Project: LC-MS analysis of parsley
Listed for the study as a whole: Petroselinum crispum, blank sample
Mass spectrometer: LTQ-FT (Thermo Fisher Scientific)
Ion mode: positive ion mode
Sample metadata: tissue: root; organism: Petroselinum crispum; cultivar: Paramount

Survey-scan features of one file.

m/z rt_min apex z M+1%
785.5292 87.05 8.4e4 - -
1454.0143 87.05 7.9e4 1 125
460.7570 87.05 7.7e4 - -
471.2682 87.05 7.5e4 - -
266.1903 87.05 7.2e4 - -
559.4494 87.05 7.0e4 - -
427.1904 87.05 6.3e4 - -
591.3836 87.05 6.1e4 - -
694.3014 87.05 5.8e4 - -
1101.7340 87.05 5.5e4 1 78
503.3415 87.05 5.4e4 - -
359.7355 87.05 4.9e4 - -
372.2318 87.05 4.4e4 - -
747.8630 87.05 4.3e4 - -
752.5599 87.05 4.0e4 - -
864.5710 87.05 3.9e4 - -
787.5204 87.05 3.8e4 - -
623.4069 87.05 3.3e4 - -
1083.7241 87.07 1.2e5 - -
394.9299 87.07 1.1e5 - -
516.2305 87.07 7.7e4 - -
1214.8537 87.07 7.7e4 - -
368.6014 87.07 7.4e4 - -
460.7500 87.07 7.3e4 - -
731.5225 87.07 7.2e4 - -
674.4836 87.07 6.7e4 - -
900.5931 87.07 6.3e4 - -
369.2212 87.07 6.3e4 - -
516.7251 87.07 5.9e4 - -
325.2274 87.07 5.9e4 - -
1124.6324 87.07 5.5e4 - -
957.1219 87.07 5.4e4 - -
399.2509 87.07 5.2e4 - -
545.3697 87.07 4.9e4 - -
730.4944 87.07 4.1e4 - -
1066.7184 87.07 4.1e4 - -
233.0445 87.07 4.0e4 - -
791.5527 87.07 3.8e4 - -
767.5197 87.07 3.7e4 - -
502.6349 87.09 1.2e5 - -
